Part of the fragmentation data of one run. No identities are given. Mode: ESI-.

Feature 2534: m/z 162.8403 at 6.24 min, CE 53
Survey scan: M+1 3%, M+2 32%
61.9884 (100), 91.9894 (5), 91.9939 (3), 142.1544 (3), 153.8380 (3), 162.8404 (45)

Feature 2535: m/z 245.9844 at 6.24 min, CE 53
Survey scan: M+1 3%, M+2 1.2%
61.9884 (100)

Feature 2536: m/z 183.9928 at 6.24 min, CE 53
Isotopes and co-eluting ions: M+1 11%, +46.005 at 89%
65.9525 (4), 68.9959 (100), 69.9993 (49), 112.9873 (8), 113.9905 (28), 160.8850 (5)

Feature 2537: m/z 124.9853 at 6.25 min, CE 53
50.8901 (3), 58.3769 (3), 59.6364 (3), 61.9884 (100), 81.5126 (3), 91.9911 (4), 96.9612 (8)

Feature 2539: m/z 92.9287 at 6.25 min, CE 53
65.0147 (100), 92.9292 (100)

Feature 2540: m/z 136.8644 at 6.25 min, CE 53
53.0103 (15), 91.9888 (25), 91.9938 (19), 108.8590 (17), 136.8642 (100)

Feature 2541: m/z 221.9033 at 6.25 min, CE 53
50.4647 (34), 58.3184 (32), 61.1149 (35), 64.1012 (39), 65.5422 (37), 70.3603 (37), 80.0668 (35), 82.2411 (37), 91.9913 (48), 118.9016 (100), 137.3527 (41), 149.4762 (51)

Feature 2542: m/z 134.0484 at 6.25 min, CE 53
51.3376 (25), 53.7195 (33), 58.6029 (29), 65.3965 (32), 91.9901 (36), 91.9954 (36), 118.6585 (29), 134.0489 (100)

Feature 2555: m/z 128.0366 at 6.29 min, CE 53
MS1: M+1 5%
50.7425 (7), 52.1490 (7), 56.2210 (8), 58.4243 (8), 82.8005 (8), 87.8153 (7), 104.3967 (9), 128.0368 (100)

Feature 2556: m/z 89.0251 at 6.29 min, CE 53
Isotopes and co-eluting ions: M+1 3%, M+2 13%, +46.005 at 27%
52.9681 (8), 72.0605 (7), 82.0607 (8), 89.0252 (100)

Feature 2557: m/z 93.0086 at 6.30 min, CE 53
55.9939 (22), 65.0146 (57), 65.9985 (43), 93.0103 (100)

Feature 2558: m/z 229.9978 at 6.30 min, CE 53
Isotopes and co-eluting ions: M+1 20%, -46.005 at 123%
55.9029 (5), 68.9959 (100), 69.9993 (30), 91.9938 (5), 103.0917 (6), 112.9871 (15), 113.9903 (22), 118.9510 (5), 166.9126 (5), 183.9932 (6)

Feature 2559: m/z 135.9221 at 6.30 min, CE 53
56.8999 (6), 61.9883 (100), 65.0148 (11), 65.9985 (8)

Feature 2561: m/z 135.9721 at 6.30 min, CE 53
61.9884 (100), 65.0148 (11), 89.9491 (11), 91.9900 (17), 96.9145 (9), 107.8938 (9), 121.9520 (10), 135.9724 (25)

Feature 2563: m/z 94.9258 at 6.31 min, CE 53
57.4623 (39), 73.1918 (39), 75.4995 (49), 82.3958 (42), 91.9872 (59), 91.9925 (100), 94.9265 (62)

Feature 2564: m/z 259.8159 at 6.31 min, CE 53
91.9886 (42), 91.9936 (43), 105.8798 (28), 186.8747 (100), 221.8435 (58)

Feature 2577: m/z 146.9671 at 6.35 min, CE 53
61.9883 (100)

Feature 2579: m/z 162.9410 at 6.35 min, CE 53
61.9884 (100), 91.9880 (3), 91.9929 (5), 96.9430 (2)

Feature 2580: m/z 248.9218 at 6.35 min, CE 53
61.9882 (32), 91.9900 (21), 99.9268 (100), 105.0287 (10), 115.9218 (11)

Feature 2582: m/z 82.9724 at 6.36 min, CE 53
52.6583 (83), 54.2120 (74), 57.7392 (82), 60.7480 (91), 65.1728 (100), 75.0755 (90)

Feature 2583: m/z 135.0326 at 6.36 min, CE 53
65.0146 (44), 66.0097 (21), 75.9928 (16), 92.0263 (100), 135.0326 (64)

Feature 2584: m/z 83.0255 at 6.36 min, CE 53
64.2674 (13), 70.5002 (11), 71.5331 (11), 72.0750 (12), 75.8140 (11), 83.0255 (100)

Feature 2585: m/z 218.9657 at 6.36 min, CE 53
52.5836 (16), 61.9884 (100), 65.6672 (22), 68.9959 (62), 91.9911 (26)

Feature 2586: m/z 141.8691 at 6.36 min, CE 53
72.7152 (45), 80.7644 (38), 99.9270 (100), 109.9359 (49)

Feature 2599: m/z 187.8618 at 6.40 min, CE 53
61.9883 (100), 141.8694 (53), 159.8801 (38), 187.8626 (7)

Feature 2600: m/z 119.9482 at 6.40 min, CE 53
61.9883 (100)

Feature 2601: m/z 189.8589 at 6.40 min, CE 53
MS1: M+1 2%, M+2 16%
52.0720 (2), 61.9883 (100), 103.8949 (3), 122.8725 (3), 130.8290 (3), 143.8665 (59), 161.8773 (32), 189.8591 (7)

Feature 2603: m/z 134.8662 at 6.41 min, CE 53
58.9243 (4), 65.0146 (12), 71.9469 (5), 92.0262 (28), 116.9752 (6), 134.8669 (100)

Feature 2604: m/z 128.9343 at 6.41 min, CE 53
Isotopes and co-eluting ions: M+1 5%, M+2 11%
72.7217 (21), 84.9438 (100), 86.0340 (24), 88.2619 (19), 91.9926 (40), 92.1742 (20), 105.5243 (21), 113.4406 (23)

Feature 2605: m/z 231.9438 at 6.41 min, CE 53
54.0605 (3), 61.9883 (100), 69.0050 (3), 90.0773 (4), 91.9893 (5), 91.9942 (5), 99.9268 (25)

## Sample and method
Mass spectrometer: Thermo Q Exactive Orbitrap
Run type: blank
Dataset: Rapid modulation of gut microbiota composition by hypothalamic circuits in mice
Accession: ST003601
